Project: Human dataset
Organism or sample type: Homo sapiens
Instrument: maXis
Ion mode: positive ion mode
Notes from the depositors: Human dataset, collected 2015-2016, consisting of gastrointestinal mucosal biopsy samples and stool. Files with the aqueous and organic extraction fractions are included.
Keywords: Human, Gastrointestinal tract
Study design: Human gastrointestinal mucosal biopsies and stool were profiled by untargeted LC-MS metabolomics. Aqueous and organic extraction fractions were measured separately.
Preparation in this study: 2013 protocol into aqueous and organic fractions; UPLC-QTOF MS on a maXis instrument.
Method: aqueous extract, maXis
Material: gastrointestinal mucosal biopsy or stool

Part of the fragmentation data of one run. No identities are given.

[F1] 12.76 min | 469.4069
above 60% of base peak: 469.407
5-25%: 142.959; 149.150; 261.270; 337.205; 466.555
below 5%: 102.059; 140.091; 170.008; 179.070; 305.112; 339.230; 363.256; 425.332

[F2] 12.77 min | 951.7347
above 60% of base peak: 951.738
5-25%: 113.130; 277.185; 318.041; 323.155; 339.022; 390.354; 400.859; 448.822; 455.085; 468.501; 556.819; 589.693; 614.602

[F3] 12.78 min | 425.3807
above 60% of base peak: 425.379
5-25%: 145.028; 160.994; 169.031; 171.003; 173.020; 184.988; 185.024; 187.017; 189.019; 201.028; 343.216; 364.398; 383.076

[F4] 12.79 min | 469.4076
above 60% of base peak: 469.407
5-25%: 111.113; 163.929; 169.064; 171.050; 184.898; 209.129; 233.973; 281.081; 283.064; 321.247; 339.203; 411.899; 466.567

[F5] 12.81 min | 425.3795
above 60% of base peak: 425.379
5-25%: 116.986; 134.050; 173.014; 175.001; 184.993; 187.001; 187.043; 189.013; 199.010; 203.037; 229.092; 259.065; 359.223

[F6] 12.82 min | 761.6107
above 60% of base peak: 761.610
25-60%: 184.082
5-25%: 140.077; 151.050; 168.071; 177.150; 185.083; 261.068; 351.267; 394.286; 396.312; 400.204; 489.137; 663.606

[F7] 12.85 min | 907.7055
above 60% of base peak: 907.702
5-25%: 137.104; 141.172; 142.946; 177.125; 233.124; 275.125; 285.192; 324.061; 387.208; 425.394; 734.722; 775.466; 827.459

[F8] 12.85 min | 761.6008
above 60% of base peak: 761.603
5-25%: 126.054; 184.079; 185.087; 225.147; 293.970; 343.227; 395.308; 395.343; 463.272; 597.864; 758.599; 759.536; 759.603

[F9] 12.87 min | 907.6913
above 60% of base peak: 907.690
5-25%: 243.915; 359.219; 487.230; 662.181; 711.369
below 5%: 169.200; 241.255; 257.252; 259.172; 399.230; 424.808; 488.121; 846.640

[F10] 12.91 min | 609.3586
above 60% of base peak: 609.355
5-25%: 267.087; 273.278; 281.869; 288.083; 309.133; 332.202; 333.224; 337.261; 369.213; 385.281; 471.984; 606.391; 607.326

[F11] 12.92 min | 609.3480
above 60% of base peak: 609.347
5-25%: 95.090; 177.115; 273.120; 316.822; 327.230; 329.247; 333.180; 345.150; 362.240; 390.247; 419.247; 428.171; 558.010

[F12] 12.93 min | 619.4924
above 60% of base peak: 540.013
25-60%: 477.995; 558.025
5-25%: 269.938; 289.947; 331.958; 333.955; 351.964; 393.978; 413.981; 415.978; 455.992; 475.999; 541.017

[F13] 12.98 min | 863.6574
above 60% of base peak: 863.660
5-25%: 173.084; 177.114; 191.129; 203.012; 233.123; 241.251; 298.100; 311.186; 360.151; 436.811; 522.539; 553.401; 603.233

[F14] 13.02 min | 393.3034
above 60% of base peak: 149.026
5-25%: 109.105; 115.847; 121.025; 126.976; 150.029; 160.006; 167.033; 170.996; 174.993; 184.992; 189.006; 393.305
below 5%: 114.980

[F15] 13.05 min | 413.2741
above 60% of base peak: 301.147; 413.273
25-60%: 171.010; 189.019; 410.475
5-25%: 119.085; 190.022; 193.878; 301.202; 321.818; 323.826; 395.294; 411.358; 411.483

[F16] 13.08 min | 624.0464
above 60% of base peak: 622.042
5-25%: 477.997; 540.016
below 5%: 331.961; 393.979; 413.984; 415.980; 455.997; 476.005; 541.018; 558.025

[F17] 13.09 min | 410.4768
above 60% of base peak: 410.480
25-60%: 301.142
5-25%: 58.939; 108.052; 114.019; 158.063; 168.004; 175.122; 186.222; 214.030; 214.256; 242.282; 286.104; 381.018

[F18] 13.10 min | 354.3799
above 60% of base peak: 354.379
25-60%: 184.076; 284.300
5-25%: 98.989; 125.004; 158.962; 175.032; 185.076; 199.012; 256.278; 264.273; 264.311; 265.279; 285.298

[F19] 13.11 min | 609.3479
above 60% of base peak: 609.349
5-25%: 101.077; 172.992; 173.052; 188.063; 282.838; 283.278; 315.185; 326.162; 327.240; 341.337; 413.263; 448.199; 606.691

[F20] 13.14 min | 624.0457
above 60% of base peak: 622.041
5-25%: 477.998; 540.015
below 5%: 331.956; 393.979; 413.983; 415.979; 455.996; 476.006; 558.026; 624.046

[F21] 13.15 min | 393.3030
above 60% of base peak: 149.025
5-25%: 121.032; 125.851; 140.000; 143.019; 150.028; 150.999; 181.031; 189.011; 215.189; 231.033; 246.905; 275.034; 393.298

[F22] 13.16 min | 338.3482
above 60% of base peak: 107.088; 111.122; 116.110; 135.119; 321.323; 338.350
25-60%: 84.913; 111.081; 117.002; 119.096; 201.872; 205.204; 211.889; 231.151

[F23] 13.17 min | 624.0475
above 60% of base peak: 622.041
5-25%: 477.999; 540.016; 558.026
below 5%: 393.978; 413.983; 415.980; 455.996; 476.001; 541.022; 624.047

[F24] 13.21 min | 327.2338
above 60% of base peak: 327.233
5-25%: 98.996; 111.082; 135.117; 165.109; 182.107; 185.139; 192.889; 193.044; 216.993; 222.869; 243.048; 283.174; 285.288

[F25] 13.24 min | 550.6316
above 60% of base peak: 550.630
5-25%: 298.346; 517.379
below 5%: 97.862; 119.083; 136.066; 139.113; 142.939; 193.101; 332.895; 412.140; 494.016; 547.370; 548.057

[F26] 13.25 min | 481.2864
above 60% of base peak: 481.286
5-25%: 137.090; 151.097; 156.951; 171.105; 233.148; 245.137; 249.080; 271.269; 283.199; 298.277; 318.134; 348.174; 471.767

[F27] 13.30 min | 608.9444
above 60% of base peak: 115.074; 173.152; 184.084; 287.133; 327.234; 346.139; 393.972; 547.208
25-60%: 174.989; 185.132; 328.242; 371.084; 512.737; 606.582

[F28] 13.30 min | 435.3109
above 60% of base peak: 209.048
25-60%: 193.053
5-25%: 132.096; 194.058; 195.058; 209.017; 210.050; 211.066; 227.024; 307.016; 321.171; 322.182; 323.175; 433.201

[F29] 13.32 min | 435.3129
above 60% of base peak: 193.054; 209.049
5-25%: 116.067; 140.061; 185.010; 191.036; 195.060; 210.051; 225.041; 229.152; 254.082; 305.187; 321.175; 331.182

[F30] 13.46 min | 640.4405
above 60% of base peak: 640.443
5-25%: 144.984; 173.187; 179.136; 190.902; 215.114; 216.165; 283.266; 287.148; 311.294; 430.300; 543.388; 598.360; 603.442

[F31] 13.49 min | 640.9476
above 60% of base peak: 640.944
5-25%: 115.108; 172.999; 176.124; 185.140; 189.124; 233.029; 239.119; 253.044; 283.264; 302.198; 312.207; 366.146; 428.313

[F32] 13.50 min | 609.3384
above 60% of base peak: 609.337
5-25%: 109.077; 128.086; 160.987; 164.150; 165.086; 208.967; 211.136; 277.165; 284.262; 316.228; 425.180; 521.258; 606.672

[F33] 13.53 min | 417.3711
above 60% of base peak: 149.024
25-60%: 209.050
5-25%: 119.084; 121.031; 135.975; 193.082; 194.049; 210.053; 211.054; 291.135; 358.156; 415.062; 415.303; 417.367

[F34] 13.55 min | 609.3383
above 60% of base peak: 609.341
5-25%: 144.909; 196.898; 247.217; 269.145; 283.263; 311.302; 318.091; 320.265; 327.995; 337.100; 343.223; 425.134; 606.696

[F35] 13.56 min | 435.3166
above 60% of base peak: 209.049
25-60%: 193.054; 194.053; 321.172
5-25%: 173.050; 187.013; 196.052; 208.042; 210.053; 211.059; 322.178; 323.191; 433.184; 435.321

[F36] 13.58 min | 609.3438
above 60% of base peak: 609.346
5-25%: 133.091; 234.192; 236.225; 245.100; 262.016; 267.088; 283.258; 329.224; 373.235; 416.267; 541.089; 579.754; 605.437

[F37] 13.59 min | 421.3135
above 60% of base peak: 421.312
25-60%: 365.249
5-25%: 149.025; 309.185; 366.253
below 5%: 116.979; 145.104; 174.995; 189.005; 195.054; 210.992; 310.198; 337.178; 341.207

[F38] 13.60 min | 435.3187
above 60% of base peak: 193.054; 209.053
25-60%: 194.059; 211.067; 321.169
5-25%: 127.921; 136.073; 149.023; 177.053; 179.007; 209.083; 305.178; 322.171; 417.311

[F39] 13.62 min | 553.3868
above 60% of base peak: 313.179; 550.625; 551.631
25-60%: 553.389
5-25%: 110.108; 146.898; 229.862; 263.194; 273.007; 314.183; 315.176; 355.722; 550.518; 551.747

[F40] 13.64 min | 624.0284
above 60% of base peak: 622.022
5-25%: 477.983; 540.000
below 5%: 351.955; 393.966; 413.971; 415.967; 455.981; 475.988; 558.007; 624.026

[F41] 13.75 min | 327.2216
above 60% of base peak: 327.223
5-25%: 135.117; 152.832; 165.120; 189.160; 197.082; 204.939; 256.299; 263.893; 282.275; 284.288; 285.285; 325.087; 325.209

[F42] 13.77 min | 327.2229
above 60% of base peak: 327.224
5-25%: 106.067; 112.074; 126.043; 139.156; 145.095; 183.114; 185.870; 215.882; 229.097; 247.148; 251.079; 256.264; 325.206

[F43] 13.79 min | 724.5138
above 60% of base peak: 361.269
25-60%: 279.262; 364.249; 583.521
5-25%: 97.059; 117.067; 187.140; 203.181; 266.273; 269.214; 280.266; 330.266; 337.259; 362.274

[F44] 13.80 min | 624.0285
above 60% of base peak: 622.025
5-25%: 477.986; 540.001
below 5%: 331.951; 393.968; 413.974; 415.970; 455.984; 475.989; 558.011; 624.028

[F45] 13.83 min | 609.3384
above 60% of base peak: 609.339
5-25%: 117.095; 151.116; 152.151; 163.126; 173.109; 206.958; 222.179; 274.051; 283.275; 293.932; 349.183; 385.225; 607.708

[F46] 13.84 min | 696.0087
above 60% of base peak: 185.130; 214.157
25-60%: 45.024; 97.067; 115.110; 173.156; 177.118; 186.126; 231.194; 273.203; 327.209; 369.250; 401.259; 621.280

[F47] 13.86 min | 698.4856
above 60% of base peak: 698.493
5-25%: 95.089; 111.120; 173.160; 231.193; 285.007; 297.081; 299.062; 307.162; 355.073; 364.269; 487.325; 603.438; 640.952

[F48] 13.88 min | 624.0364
above 60% of base peak: 622.033
5-25%: 477.994; 540.011; 558.019
below 5%: 331.955; 393.973; 415.975; 455.990; 475.997; 624.037

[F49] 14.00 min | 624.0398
above 60% of base peak: 622.037
5-25%: 540.012
below 5%: 393.974; 413.983; 455.990; 475.999; 477.994; 558.022; 624.042

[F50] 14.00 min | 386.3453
above 60% of base peak: 386.346
5-25%: 109.103; 121.099; 129.077; 153.152; 164.076; 205.131; 207.195; 284.195; 326.124; 329.217; 338.338; 343.324; 384.329

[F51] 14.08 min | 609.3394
above 60% of base peak: 609.341
5-25%: 107.085; 133.068; 164.913; 178.120; 209.100; 237.221; 283.267; 299.235; 444.672; 590.637; 607.331; 607.389; 607.693

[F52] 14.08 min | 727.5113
above 60% of base peak: 727.510
5-25%: 133.084; 173.155; 175.153; 184.897; 225.214; 305.248; 450.324; 472.167; 487.361; 613.369; 660.430; 682.360; 687.448

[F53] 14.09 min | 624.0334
above 60% of base peak: 622.030
5-25%: 477.988; 540.007
below 5%: 393.971; 413.978; 415.971; 455.989; 475.994; 558.016; 624.033

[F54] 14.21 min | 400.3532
above 60% of base peak: 400.351
5-25%: 115.961; 117.956; 150.058; 158.969; 163.073; 184.984; 191.973; 203.950; 229.915; 298.966; 343.169; 356.260; 359.257

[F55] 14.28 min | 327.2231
above 60% of base peak: 327.220
5-25%: 95.083; 112.994; 116.052; 116.902; 149.019; 196.060; 206.062; 250.006; 252.098; 253.165; 258.152; 297.199; 325.218

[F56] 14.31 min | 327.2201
above 60% of base peak: 327.222
5-25%: 95.084; 109.097; 125.064; 165.108; 181.050; 189.119; 195.117; 215.150; 230.845; 243.880; 266.145; 325.201; 325.696

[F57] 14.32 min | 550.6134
above 60% of base peak: 550.613
5-25%: 155.036; 167.086; 181.152; 233.027; 248.223; 296.325; 298.345; 328.208; 347.216; 398.030; 413.970; 418.219; 495.319

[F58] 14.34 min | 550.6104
above 60% of base peak: 550.610
5-25%: 193.010; 381.136; 548.025
below 5%: 184.203; 185.154; 212.099; 250.101; 264.127; 297.320; 298.338; 315.142; 385.143; 548.597

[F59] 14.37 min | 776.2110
above 60% of base peak: 355.061
25-60%: 223.058; 299.054; 341.007; 356.060; 357.053; 359.018; 371.090; 429.083
5-25%: 284.997; 300.072; 360.017; 372.092; 430.081

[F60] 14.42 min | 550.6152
above 60% of base peak: 550.609
5-25%: 111.114; 181.952; 186.088; 208.221; 244.923; 282.274; 291.222; 298.335; 383.145; 494.039; 527.461; 548.479
below 5%: 221.221
